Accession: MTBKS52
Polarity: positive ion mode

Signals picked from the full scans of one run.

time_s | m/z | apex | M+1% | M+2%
18 | 158.963 | 7.3e1 | - | -
42 | 128.023 | 1.6e2 | - | -
43 | 671.784 | 3.2e2 | 63 | 42
43 | 213.911 | 3.0e2 | - | -
43 | 413.860 | 2.5e2 | - | -
43 | 383.909 | 1.7e2 | - | -
43 | 151.037 | 1.5e2 | - | -
43 | 214.912 | 1.4e2 | - | -
43 | 385.900 | 1.3e2 | - | -
43 | 441.853 | 8.0e1 | - | -
43 | 611.849 | 7.5e1 | - | -
43 | 555.820 | 6.9e1 | - | -
43 | 223.981 | 6.3e2 | - | -
43 | 182.959 | 5.2e2 | - | -
43 | 640.837 | 4.9e2 | - | -
43 | 200.968 | 4.1e2 | - | -
43 | 638.836 | 4.1e2 | - | -
43 | 641.831 | 3.7e2 | - | -
43 | 639.840 | 3.5e2 | - | -
43 | 642.829 | 2.9e2 | - | -
43 | 382.908 | 2.8e2 | - | -
43 | 670.787 | 2.7e2 | - | -
43 | 669.789 | 2.6e2 | - | -
43 | 184.958 | 2.2e2 | - | -
43 | 114.993 | 1.9e2 | 16 | 17
43 | 183.961 | 1.7e2 | - | -
43 | 202.968 | 1.6e2 | - | -
43 | 201.972 | 1.4e2 | - | -
43 | 415.855 | 1.3e2 | - | -
43 | 299.888 | 1.3e2 | - | -
43 | 231.920 | 1.3e2 | - | -
43 | 524.869 | 1.1e2 | - | -
43 | 412.901 | 1.1e2 | - | -
43 | 612.846 | 1.1e2 | - | -
43 | 112.973 | 1.0e2 | - | -
43 | 411.902 | 8.8e1 | - | -
43 | 557.822 | 7.6e1 | - | -
43 | 528.844 | 7.4e1 | - | -
43 | 386.901 | 7.2e1 | - | -
43 | 416.849 | 7.0e1 | - | -
43 | 556.829 | 6.9e1 | - | -
44 | 110.002 | 8.2e2 | - | -
44 | 111.013 | 3.7e2 | - | -
44 | 225.980 | 2.5e2 | - | -
44 | 224.986 | 2.3e2 | - | -
44 | 384.908 | 2.1e2 | - | -
44 | 268.940 | 1.9e2 | - | -
44 | 414.863 | 1.5e2 | - | -
44 | 255.932 | 1.4e2 | - | -
44 | 527.853 | 1.1e2 | - | -
44 | 702.734 | 9.0e1 | - | -
44 | 525.868 | 8.1e1 | - | -
44 | 610.849 | 7.9e1 | - | -
44 | 112.009 | 3.6e2 | - | -
44 | 140.964 | 2.7e2 | - | -
44 | 270.938 | 1.1e2 | - | -
44 | 526.865 | 8.6e1 | - | -
44 | 296.934 | 7.2e1 | - | -
46 | 322.851 | 4.7e2 | - | -
47 | 274.864 | 7.0e2 | - | -
47 | 526.720 | 4.1e2 | - | -
47 | 442.771 | 3.7e2 | - | -
47 | 190.910 | 2.6e2 | - | -
47 | 364.774 | 2.1e2 | - | -
47 | 276.862 | 1.6e2 | - | -
47 | 618.634 | 1.4e2 | - | -
47 | 374.790 | 1.1e2 | - | -
47 | 678.656 | 1.0e2 | - | -
47 | 594.704 | 9.1e1 | - | -
48 | 290.834 | 2.5e3 | - | -
48 | 206.877 | 1.6e3 | - | -
48 | 122.926 | 1.1e3 | - | -
48 | 292.835 | 9.0e2 | - | -
48 | 208.881 | 5.2e2 | - | -
48 | 542.696 | 4.4e2 | - | -
48 | 124.927 | 2.3e2 | - | -
48 | 460.741 | 2.0e2 | - | -
48 | 358.816 | 1.6e2 | - | -
48 | 444.771 | 1.4e2 | - | -
48 | 294.836 | 1.3e2 | - | -
48 | 382.750 | 9.6e1 | - | -
48 | 780.568 | 7.7e1 | - | -
48 | 214.844 | 1.3e2 | - | -
49 | 112.900 | 5.9e2 | - | -
50 | 185.031 | 3.0e2 | - | -
50 | 222.025 | 1.9e2 | - | -
50 | 175.119 | 1.4e2 | - | -
50 | 296.055 | 1.2e2 | - | -
50 | 340.789 | 1.1e2 | - | -
50 | 166.914 | 1.0e2 | - | -
50 | 105.116 | 1.1e2 | - | -
51 | 305.124 | 9.5e1 | - | -
51 | 130.050 | 4.6e2 | 11 | -
51 | 258.102 | 1.8e2 | - | -
51 | 149.065 | 7.4e1 | - | -
52 | 104.075 | 1.5e2 | - | -
52 | 102.060 | 1.4e2 | - | -
52 | 147.077 | 2.8e2 | - | -
52 | 203.051 | 1.4e2 | - | -
53 | 219.022 | 2.5e2 | - | -
53 | 215.016 | 9.3e1 | - | -
53 | 455.088 | 9.5e2 | 21 | 15
54 | 439.119 | 1.3e2 | - | -
54 | 249.030 | 7.5e1 | - | -
54 | 293.052 | 7.7e2 | - | -
55 | 263.007 | 4.0e2 | - | -
55 | 116.071 | 4.5e2 | - | -
55 | 247.036 | 1.3e2 | - | -
55 | 193.071 | 7.5e1 | - | -
56 | 543.095 | 9.9e2 | 21 | 15
56 | 335.050 | 4.5e2 | - | -
56 | 325.098 | 4.4e2 | - | -
56 | 490.153 | 2.4e2 | 24 | -
56 | 343.108 | 2.3e2 | - | -
56 | 127.042 | 2.3e2 | - | -
56 | 525.121 | 1.3e2 | - | -
56 | 867.204 | 1.1e2 | 45 | -
56 | 279.037 | 8.5e1 | - | -
56 | 348.053 | 9.1e2 | 18 | -
56 | 276.109 | 5.1e2 | - | -
56 | 1065.225 | 1.9e2 | 39 | -
56 | 145.052 | 1.5e2 | - | -
56 | 484.092 | 1.4e2 | - | -
56 | 696.169 | 8.7e1 | - | -
56 | 112.055 | 7.0e1 | - | -
56 | 364.049 | 7.0e1 | - | -
57 | 381.042 | 3.3e3 | - | -
57 | 365.084 | 1.1e3 | - | -
57 | 382.058 | 1.1e3 | - | -
57 | 383.058 | 8.6e2 | 20 | -
57 | 723.142 | 4.1e2 | 29 | -
57 | 366.094 | 2.1e2 | 36 | -
57 | 503.176 | 1.5e2 | - | -
57 | 643.124 | 9.9e1 | - | -
57 | 738.096 | 9.4e1 | 51 | -
57 | 219.098 | 9.2e1 | - | -
57 | 476.133 | 9.2e1 | - | -
58 | 460.175 | 3.1e2 | - | -
58 | 797.073 | 8.5e1 | - | -
58 | 460.180 | 2.2e2 | - | -
58 | 118.090 | 2.1e2 | - | -
58 | 229.149 | 7.0e1 | - | -
59 | 516.974 | 1.6e2 | - | -
59 | 277.021 | 1.2e2 | - | -
62 | 242.983 | 1.9e2 | 12 | -
63 | 242.986 | 1.8e2 | 12 | -
74 | 276.112 | 9.7e1 | - | -
79 | 118.089 | 2.2e2 | - | -
80 | 348.051 | 1.0e3 | - | -
80 | 185.006 | 1.4e2 | - | -
80 | 364.049 | 7.4e1 | - | -
85 | 150.059 | 1.8e2 | 11 | -
85 | 133.034 | 1.2e2 | - | -
89 | 169.013 | 1.7e2 | - | -
89 | 242.984 | 1.9e2 | - | -
89 | 227.013 | 8.7e1 | - | -
89 | 449.950 | 7.0e1 | - | -
90 | 227.010 | 8.2e1 | - | -
92 | 393.964 | 2.2e2 | - | -
92 | 139.005 | 2.0e2 | - | -
92 | 129.021 | 1.9e2 | 7 | -
92 | 437.951 | 1.9e2 | - | -
92 | 438.958 | 1.5e2 | - | -
93 | 408.998 | 9.0e1 | - | -
93 | 215.012 | 6.9e1 | - | -
100 | 337.076 | 8.2e1 | 33 | -
107 | 165.053 | 5.0e2 | - | -
107 | 124.052 | 7.3e1 | - | -
107 | 123.045 | 5.3e2 | - | -
108 | 322.071 | 3.9e2 | 30 | -
108 | 643.123 | 3.2e2 | - | -
108 | 644.135 | 8.4e1 | - | -
108 | 330.046 | 1.9e2 | - | -
108 | 514.094 | 9.4e1 | - | -
108 | 323.069 | 7.5e1 | - | -
108 | 130.053 | 7.3e1 | - | -
110 | 332.121 | 3.2e2 | - | -
110 | 229.150 | 7.2e1 | - | -
110 | 113.040 | 1.0e2 | - | -
111 | 113.038 | 7.5e1 | - | -
112 | 123.049 | 1.2e2 | - | -
112 | 182.075 | 6.7e2 | - | -
112 | 183.084 | 1.2e2 | - | -
113 | 165.052 | 5.1e2 | - | -
113 | 613.118 | 3.3e2 | 26 | -
113 | 307.067 | 2.9e2 | 27 | -
113 | 136.078 | 2.9e2 | - | -
113 | 147.046 | 1.0e2 | - | -
113 | 484.089 | 9.3e1 | - | -
113 | 166.059 | 8.2e1 | - | -
113 | 269.155 | 7.6e1 | - | -
113 | 308.070 | 7.3e1 | - | -
113 | 346.042 | 2.2e2 | - | -
113 | 101.028 | 1.7e2 | - | -
113 | 269.151 | 9.0e1 | - | -
113 | 407.979 | 9.0e1 | 19 | -
113 | 308.076 | 7.9e1 | - | -
113 | 289.964 | 7.8e1 | - | -
113 | 152.060 | 7.3e1 | - | -
117 | 348.057 | 3.7e2 | 18 | -
117 | 132.101 | 5.1e2 | - | -
119 | 269.101 | 4.6e2 | 17 | -
119 | 136.063 | 4.0e2 | - | -
122 | 152.058 | 1.7e2 | - | -
122 | 284.091 | 1.2e2 | 18 | -
123 | 132.098 | 6.7e2 | - | -
123 | 133.109 | 1.0e2 | - | -
127 | 346.100 | 1.9e2 | - | -
127 | 334.150 | 8.1e1 | - | -
130 | 229.148 | 1.5e2 | - | -
131 | 261.138 | 1.1e2 | - | -
134 | 150.058 | 8.1e1 | - | -
136 | 160.075 | 8.3e1 | - | -
151 | 349.979 | 2.3e2 | - | -
153 | 167.090 | 2.7e2 | - | -
153 | 121.087 | 1.7e2 | - | -
153 | 131.053 | 1.1e2 | - | -
158 | 384.099 | 1.1e2 | - | -
159 | 369.982 | 8.5e1 | - | -
162 | 308.082 | 6.8e1 | - | -
164 | 219.129 | 2.0e2 | - | -
166 | 404.128 | 9.3e1 | - | -
171 | 203.136 | 1.5e2 | - | -
171 | 233.146 | 1.2e2 | - | -
171 | 219.047 | 1.1e2 | - | -
174 | 158.963 | 8.3e1 | - | -
175 | 474.146 | 6.3e2 | - | -
176 | 319.124 | 1.1e2 | - | -
182 | 298.088 | 1.9e2 | - | -
184 | 501.095 | 2.3e2 | 28 | -
186 | 229.150 | 8.3e1 | - | -
188 | 448.167 | 8.5e2 | 21 | 5
192 | 189.073 | 1.7e2 | - | -
192 | 206.100 | 6.9e1 | - | -
193 | 593.159 | 1.0e2 | - | -
194 | 307.158 | 1.6e2 | 20 | -
196 | 561.207 | 1.8e2 | - | -
197 | 158.962 | 9.0e1 | - | -
200 | 261.138 | 8.8e1 | - | -
201 | 231.165 | 2.6e2 | - | -
201 | 730.108 | 9.6e1 | - | -
205 | 158.966 | 9.8e1 | - | -
208 | 787.172 | 7.0e1 | - | -
209 | 158.962 | 8.7e1 | - | -
211 | 611.118 | 1.6e2 | - | -
215 | 295.118 | 6.9e1 | - | -
216 | 582.116 | 2.8e3 | 32 | -
216 | 1215.112 | 9.2e1 | - | -
216 | 608.068 | 9.1e1 | 71 | -
216 | 1163.205 | 9.0e1 | 34 | -
216 | 603.091 | 6.8e1 | - | -
217 | 563.101 | 1.7e2 | 27 | -
217 | 580.105 | 1.7e2 | - | -
217 | 613.098 | 1.3e2 | - | -
217 | 563.109 | 1.3e2 | - | -
217 | 579.093 | 1.1e2 | - | -
217 | 693.033 | 7.8e1 | - | -
218 | 438.164 | 1.4e2 | - | -
219 | 177.055 | 1.2e2 | - | -
220 | 467.095 | 8.3e1 | - | -
224 | 437.179 | 6.8e1 | - | -
226 | 408.154 | 1.4e2 | - | -
227 | 595.128 | 3.2e2 | 34 | -
227 | 265.148 | 9.7e1 | - | -
228 | 581.097 | 5.9e3 | - | -
228 | 582.115 | 2.8e3 | 31 | 7
228 | 580.107 | 1.7e2 | - | -
228 | 1214.106 | 7.5e1 | - | -
229 | 579.099 | 1.0e2 | - | -
229 | 603.098 | 7.3e1 | - | -
230 | 727.151 | 1.2e2 | 19 | -
231 | 408.159 | 1.9e2 | - | -
231 | 634.016 | 6.8e1 | - | -
231 | 563.102 | 2.4e2 | - | -
231 | 608.065 | 1.0e2 | 40 | -
231 | 1741.290 | 9.6e1 | 75 | -
231 | 1214.092 | 8.5e1 | - | -
231 | 603.088 | 8.4e1 | - | -
231 | 1742.277 | 8.3e1 | - | -
231 | 1215.116 | 8.2e1 | - | -
232 | 1161.196 | 3.2e2 | 59 | 24
232 | 613.101 | 1.6e2 | - | -
232 | 1145.203 | 2.1e2 | - | -
233 | 566.121 | 2.8e3 | 30 | 6
233 | 547.111 | 2.5e2 | - | -
233 | 1129.202 | 1.1e2 | - | -
234 | 233.079 | 8.7e1 | - | -
235 | 615.113 | 1.2e2 | - | -
235 | 612.126 | 4.4e3 | 35 | 9
235 | 449.083 | 3.6e2 | 24 | -
235 | 1221.210 | 2.6e2 | - | -
235 | 209.150 | 1.0e2 | - | -
236 | 610.113 | 2.6e2 | - | -
236 | 665.036 | 1.6e2 | - | -
236 | 643.106 | 1.6e2 | - | -
236 | 609.106 | 1.5e2 | - | -
236 | 1275.125 | 1.4e2 | - | -
236 | 633.096 | 8.8e1 | - | -
236 | 664.021 | 1.6e2 | - | -
238 | 757.164 | 1.3e2 | - | -
238 | 727.150 | 8.9e1 | - | -
239 | 422.138 | 9.2e1 | - | -
240 | 595.125 | 7.5e2 | 32 | -
240 | 582.123 | 7.1e1 | - | -
240 | 337.041 | 1.2e2 | - | -
242 | 652.760 | 1.6e2 | 65 | -
243 | 245.181 | 2.3e2 | - | -
244 | 566.120 | 2.5e3 | 27 | 6
244 | 547.109 | 1.7e2 | 37 | -
244 | 1129.200 | 9.1e1 | - | -
244 | 587.094 | 8.1e1 | - | -
244 | 956.049 | 8.5e1 | - | -
245 | 727.154 | 2.5e2 | 35 | -
245 | 1069.047 | 8.0e1 | - | -
245 | 340.054 | 1.0e3 | - | -
245 | 1068.025 | 1.4e2 | - | -
245 | 433.992 | 1.1e2 | - | -
245 | 677.083 | 1.1e2 | - | -
245 | 437.967 | 9.9e1 | - | -
246 | 729.992 | 2.6e2 | 67 | -
246 | 787.169 | 1.2e2 | - | -
246 | 612.125 | 8.7e1 | - | -
247 | 449.071 | 2.8e3 | - | -
247 | 450.084 | 8.6e2 | 28 | -
247 | 448.075 | 1.6e2 | - | -
249 | 618.027 | 8.1e1 | - | -
250 | 566.120 | 3.8e3 | 31 | 7
250 | 547.109 | 4.3e2 | 31 | -
250 | 1129.209 | 2.4e2 | - | -
250 | 1693.297 | 1.4e2 | 107 | -
250 | 1182.109 | 1.2e2 | 113 | -
250 | 587.099 | 1.0e2 | 34 | -
250 | 1151.179 | 7.6e1 | - | -
250 | 592.067 | 7.4e1 | - | -
253 | 757.161 | 7.2e1 | 42 | -
254 | 655.148 | 7.5e1 | - | -
255 | 237.183 | 8.0e1 | - | -
257 | 1211.205 | 7.1e1 | 64 | -
257 | 596.128 | 5.3e3 | 37 | 9
257 | 433.087 | 5.7e2 | 26 | -
257 | 648.033 | 2.3e2 | - | -
257 | 649.041 | 1.7e2 | - | -
257 | 595.845 | 9.0e1 | - | -
257 | 1784.318 | 7.6e1 | - | -
258 | 1242.129 | 1.9e2 | 112 | 52
258 | 617.103 | 1.2e2 | - | -
260 | 480.193 | 8.3e2 | 30 | -
263 | 757.136 | 7.2e3 | 36 | 11
263 | 565.117 | 3.3e2 | 31 | 13
263 | 179.069 | 1.4e2 | - | -
263 | 197.079 | 1.0e2 | - | -
264 | 626.895 | 1.0e2 | - | -
265 | 787.148 | 5.1e3 | 38 | 13
265 | 626.137 | 5.0e3 | 36 | 9
265 | 482.210 | 5.9e2 | 28 | -
265 | 463.098 | 2.9e2 | - | -
265 | 679.050 | 1.6e2 | - | -
265 | 1411.252 | 1.1e2 | 69 | -
265 | 647.116 | 1.0e2 | - | -
265 | 819.132 | 7.6e1 | 38 | -
266 | 678.040 | 1.6e2 | - | -
266 | 1302.152 | 1.0e2 | 105 | -
268 | 480.193 | 7.5e2 | 28 | -
270 | 482.210 | 4.0e2 | 31 | -
270 | 771.157 | 9.7e1 | 42 | -
270 | 801.170 | 1.0e2 | - | -
271 | 683.097 | 9.4e2 | 31 | 11
271 | 596.124 | 1.1e2 | - | -
271 | 653.088 | 1.1e2 | - | -
272 | 579.132 | 1.1e2 | - | -
273 | 433.088 | 7.8e2 | 28 | -
273 | 158.963 | 1.0e2 | - | -
276 | 787.138 | 1.1e2 | - | -
277 | 347.152 | 1.3e2 | - | -
277 | 581.115 | 7.6e1 | - | -
279 | 339.056 | 4.6e2 | - | -
279 | 503.159 | 7.9e2 | 32 | -
279 | 311.117 | 2.3e2 | - | -
279 | 341.125 | 1.9e2 | - | -
279 | 538.190 | 1.4e2 | - | -
279 | 520.160 | 1.0e2 | 44 | -
279 | 358.122 | 8.9e1 | - | -
280 | 757.140 | 4.0e2 | 35 | 12
280 | 323.116 | 1.7e2 | - | -
280 | 593.110 | 1.5e2 | 34 | -
280 | 609.137 | 9.2e1 | - | -
281 | 787.151 | 1.6e2 | 40 | -
281 | 147.047 | 1.3e2 | - | -
282 | 147.045 | 1.2e2 | - | -
283 | 464.102 | 2.3e2 | - | -
284 | 449.082 | 4.9e2 | 18 | -
285 | 339.059 | 2.4e2 | - | -
285 | 655.141 | 9.0e1 | - | -
286 | 321.048 | 1.1e2 | - | -
287 | 801.174 | 8.1e1 | - | -
288 | 577.118 | 9.6e1 | - | -
291 | 802.168 | 4.3e3 | 32 | 9
291 | 855.078 | 8.1e1 | - | -
291 | 803.786 | 7.5e1 | - | -
291 | 805.151 | 1.3e2 | - | -
